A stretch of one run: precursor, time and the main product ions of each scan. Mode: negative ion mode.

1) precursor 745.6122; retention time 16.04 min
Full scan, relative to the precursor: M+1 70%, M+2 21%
| m/z | intensidade |
| ---: | ---: |
| 60.9342 | 100 |
| 69.0958 | 44 |
| 188.1745 | 47 |
| 296.3088 | 47 |
| 380.9469 | 47 |
| 419.2740 | 48 |
| 547.1094 | 49 |

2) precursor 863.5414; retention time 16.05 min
| m/z | intensidade |
| ---: | ---: |
| 60.9352 | 64 |
| 60.9382 | 40 |
| 178.8949 | 29 |
| 213.0146 | 67 |
| 221.8167 | 31 |
| 301.7027 | 100 |
| 429.9399 | 35 |
| 435.0284 | 38 |
| 702.3804 | 52 |

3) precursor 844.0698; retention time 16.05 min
| m/z | intensidade |
| ---: | ---: |
| 300.0235 | 87 |
| 326.2311 | 87 |
| 334.8628 | 100 |
| 560.0754 | 86 |
| 635.2733 | 100 |
| 844.0630 | 96 |

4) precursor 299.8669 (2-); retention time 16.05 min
| m/z | intensidade |
| ---: | ---: |
| 68.9948 | 6 |
| 112.9848 | 15 |
| 187.9417 | 6 |
| 217.3795 | 12 |
| 219.8456 | 23 |
| 221.8425 | 50 |
| 228.9024 | 4 |
| 246.8680 | 9 |
| 248.8665 | 19 |
| 260.8851 | 12 |
| 261.8931 | 46 |
| 262.8820 | 28 |
| 263.8901 | 100 |
| 299.8667 | 5 |

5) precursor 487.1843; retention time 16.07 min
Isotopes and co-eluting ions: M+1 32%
| m/z | intensidade |
| ---: | ---: |
| 58.0288 | 4 |
| 60.9359 | 5 |
| 73.0398 | 72 |
| 85.0396 | 5 |
| 122.0658 | 3 |
| 144.9514 | 4 |
| 173.0582 | 11 |
| 208.9303 | 3 |
| 259.1071 | 100 |
| 301.1137 | 4 |
| 362.0309 | 3 |
| 446.9987 | 6 |
| 466.9928 | 5 |
| 487.1830 | 81 |

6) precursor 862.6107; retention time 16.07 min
| m/z | intensidade |
| ---: | ---: |
| 64.9471 | 21 |
| 67.0181 | 24 |
| 213.0145 | 67 |
| 219.0830 | 100 |
| 295.6973 | 23 |
| 477.9595 | 23 |

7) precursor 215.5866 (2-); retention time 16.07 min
| m/z | intensidade |
| ---: | ---: |
| 60.5826 | 3 |
| 122.8937 | 3 |
| 125.8726 | 100 |
| 126.8804 | 5 |
| 157.8627 | 26 |
| 166.9927 | 7 |
| 170.8711 | 4 |
| 182.8591 | 9 |
| 194.9876 | 12 |
| 219.0853 | 6 |

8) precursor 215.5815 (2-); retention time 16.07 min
| m/z | intensidade |
| ---: | ---: |
| 60.9397 | 3 |
| 122.8940 | 4 |
| 125.8725 | 100 |
| 126.8804 | 6 |
| 128.9953 | 3 |
| 153.1283 | 4 |
| 157.8627 | 31 |
| 159.0428 | 5 |
| 166.9928 | 8 |
| 170.8709 | 5 |
| 182.8593 | 10 |
| 194.9875 | 13 |
| 195.0060 | 4 |

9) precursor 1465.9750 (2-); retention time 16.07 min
| m/z | intensidade |
| ---: | ---: |
| 101.4492 | 31 |
| 151.0884 | 37 |
| 176.3454 | 33 |
| 217.3988 | 37 |
| 301.7115 | 100 |
| 402.6035 | 33 |
| 569.4032 | 37 |
| 708.8065 | 94 |

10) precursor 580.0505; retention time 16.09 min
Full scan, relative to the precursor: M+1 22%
| m/z | intensidade |
| ---: | ---: |
| 51.9967 | 1 |
| 60.9352 | 2 |
| 99.8975 | 1 |
| 367.0356 | 9 |
| 491.0424 | 2 |
| 559.0357 | 2 |
| 560.0428 | 2 |
| 580.0505 | 100 |

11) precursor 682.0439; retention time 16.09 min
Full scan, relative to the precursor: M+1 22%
| m/z | intensidade |
| ---: | ---: |
| 98.0381 | 4 |
| 143.0110 | 17 |
| 213.0148 | 38 |
| 219.0884 | 13 |
| 229.0096 | 8 |
| 452.0373 | 6 |
| 453.0340 | 100 |
| 650.0556 | 7 |
| 682.0424 | 49 |

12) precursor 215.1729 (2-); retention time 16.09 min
| m/z | intensidade |
| ---: | ---: |
| 60.5821 | 3 |
| 122.8934 | 4 |
| 125.8726 | 100 |
| 126.8800 | 6 |
| 127.8695 | 4 |
| 128.9949 | 5 |
| 153.1278 | 3 |
| 157.8626 | 25 |
| 159.0416 | 6 |
| 166.9921 | 14 |
| 182.8596 | 24 |
| 194.9881 | 22 |
| 195.0063 | 4 |
| 219.0950 | 8 |

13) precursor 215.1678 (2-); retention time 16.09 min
| m/z | intensidade |
| ---: | ---: |
| 122.8932 | 4 |
| 125.8725 | 100 |
| 126.8810 | 6 |
| 128.9953 | 6 |
| 153.1282 | 5 |
| 157.8628 | 32 |
| 159.0429 | 5 |
| 166.9926 | 16 |
| 167.0105 | 4 |
| 182.8595 | 26 |
| 194.9879 | 26 |
| 195.0070 | 6 |
| 197.1197 | 4 |
| 219.0863 | 5 |

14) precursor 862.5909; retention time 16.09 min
| m/z | intensidade |
| ---: | ---: |
| 60.9307 | 46 |
| 60.9337 | 96 |
| 132.8546 | 39 |
| 213.0152 | 100 |
| 350.0493 | 40 |
| 435.0207 | 51 |
| 532.0952 | 40 |
| 702.3384 | 71 |

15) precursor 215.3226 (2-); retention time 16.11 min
| m/z | intensidade |
| ---: | ---: |
| 99.9252 | 4 |
| 122.8936 | 4 |
| 125.8726 | 100 |
| 126.8804 | 6 |
| 128.9954 | 6 |
| 157.8625 | 26 |
| 166.9929 | 14 |
| 170.8712 | 3 |
| 182.8598 | 18 |
| 194.9877 | 21 |
| 195.0075 | 5 |
| 197.1181 | 4 |
| 219.0852 | 3 |
| 219.1100 | 4 |

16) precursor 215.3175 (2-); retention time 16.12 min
| m/z | intensidade |
| ---: | ---: |
| 122.8934 | 4 |
| 125.8725 | 100 |
| 126.8802 | 7 |
| 128.9952 | 4 |
| 157.8627 | 26 |
| 159.0417 | 4 |
| 166.9923 | 13 |
| 170.8705 | 4 |
| 182.8589 | 19 |
| 194.9877 | 23 |
| 195.0063 | 4 |
| 197.1174 | 4 |
| 219.0787 | 4 |
| 219.1033 | 5 |

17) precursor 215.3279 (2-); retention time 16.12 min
| m/z | intensidade |
| ---: | ---: |
| 125.8725 | 100 |
| 126.8803 | 7 |
| 157.8626 | 24 |
| 159.0425 | 4 |
| 166.9926 | 10 |
| 170.8705 | 5 |
| 182.8591 | 17 |
| 194.9874 | 17 |
| 195.0065 | 4 |
| 219.0914 | 6 |

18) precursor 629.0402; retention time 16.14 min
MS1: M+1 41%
| m/z | intensidade |
| ---: | ---: |
| 60.9373 | 4 |
| 221.1976 | 2 |
| 268.1053 | 2 |
| 449.9180 | 2 |
| 460.2685 | 2 |
| 501.0136 | 2 |
| 516.4086 | 2 |
| 517.0894 | 2 |
| 521.0247 | 2 |
| 568.9780 | 2 |
| 629.0395 | 100 |

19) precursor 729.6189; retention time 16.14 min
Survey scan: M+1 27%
| m/z | intensidade |
| ---: | ---: |
| 71.0246 | 22 |
| 100.8725 | 19 |
| 219.1038 | 100 |
| 252.0579 | 23 |
| 414.0224 | 26 |

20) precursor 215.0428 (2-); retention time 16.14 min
| m/z | intensidade |
| ---: | ---: |
| 116.9952 | 5 |
| 125.8725 | 100 |
| 126.8810 | 5 |
| 128.9957 | 9 |
| 153.1282 | 6 |
| 157.8624 | 31 |
| 159.0423 | 9 |
| 166.9926 | 17 |
| 170.8715 | 6 |
| 182.8596 | 40 |
| 194.9877 | 31 |
| 195.0074 | 8 |
| 197.1178 | 6 |
| 219.1075 | 13 |

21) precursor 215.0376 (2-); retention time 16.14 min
| m/z | intensidade |
| ---: | ---: |
| 60.6129 | 5 |
| 116.9948 | 6 |
| 125.8725 | 100 |
| 126.8805 | 6 |
| 128.9951 | 10 |
| 153.1282 | 6 |
| 157.8626 | 26 |
| 159.0426 | 9 |
| 166.9927 | 21 |
| 171.1033 | 5 |
| 182.8599 | 37 |
| 194.9875 | 40 |
| 195.0068 | 9 |
| 218.1549 | 16 |

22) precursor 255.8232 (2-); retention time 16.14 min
| m/z | intensidade |
| ---: | ---: |
| 219.8456 | 100 |

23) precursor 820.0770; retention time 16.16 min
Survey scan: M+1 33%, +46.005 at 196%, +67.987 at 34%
| m/z | intensidade |
| ---: | ---: |
| 91.9058 | 14 |
| 170.0217 | 21 |
| 215.7499 | 56 |
| 215.7762 | 100 |
| 820.0730 | 76 |

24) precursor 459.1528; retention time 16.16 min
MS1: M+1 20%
| m/z | intensidade |
| ---: | ---: |
| 215.9661 | 23 |
| 245.0912 | 100 |
| 438.9937 | 4 |
| 459.1512 | 33 |

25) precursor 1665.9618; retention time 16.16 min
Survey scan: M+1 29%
| m/z | intensidade |
| ---: | ---: |
| 648.4217 | 99 |
| 701.8663 | 100 |

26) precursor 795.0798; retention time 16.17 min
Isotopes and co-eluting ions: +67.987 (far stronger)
| m/z | intensidade |
| ---: | ---: |
| 60.9316 | 78 |
| 60.9347 | 39 |
| 141.9030 | 33 |
| 401.6516 | 49 |
| 418.9648 | 34 |
| 701.7870 | 57 |
| 795.0739 | 100 |

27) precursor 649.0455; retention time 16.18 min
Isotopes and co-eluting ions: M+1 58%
| m/z | intensidade |
| ---: | ---: |
| 213.0151 | 3 |
| 267.0162 | 1 |
| 347.0099 | 2 |
| 367.0157 | 2 |
| 434.0221 | 2 |
| 435.0234 | 21 |
| 629.0416 | 4 |
| 649.0468 | 100 |

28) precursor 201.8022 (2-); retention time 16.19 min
| m/z | intensidade |
| ---: | ---: |
| 159.8934 | 41 |
| 164.8358 | 100 |
| 166.8328 | 30 |
| 201.8020 | 81 |
| 219.8462 | 3 |

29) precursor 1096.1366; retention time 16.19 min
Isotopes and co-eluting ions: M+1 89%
| m/z | intensidade |
| ---: | ---: |
| 157.2074 | 16 |
| 218.9174 | 58 |
| 383.8427 | 14 |
| 815.8506 | 15 |
| 1096.1261 | 100 |

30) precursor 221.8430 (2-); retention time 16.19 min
| m/z | intensidade |
| ---: | ---: |
| 99.9247 | 1 |
| 118.8985 | 1 |
| 121.0285 | 2 |
| 145.8984 | 1 |
| 154.9919 | 1 |
| 160.8855 | 1 |
| 161.8936 | 2 |
| 162.8387 | 31 |
| 176.8368 | 5 |
| 177.9129 | 1 |
| 203.8321 | 2 |
| 204.8833 | 1 |
| 218.9070 | 1 |
| 221.8426 | 100 |

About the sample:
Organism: Danio rerio
Mass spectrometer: Thermo Q Exactive HF-X Orbitrap
Time: 4 weeks
Method: reversed phase C18, positive/negative switching, lipidomics
Genotype: tango2 mutant
Material: muscle
Sample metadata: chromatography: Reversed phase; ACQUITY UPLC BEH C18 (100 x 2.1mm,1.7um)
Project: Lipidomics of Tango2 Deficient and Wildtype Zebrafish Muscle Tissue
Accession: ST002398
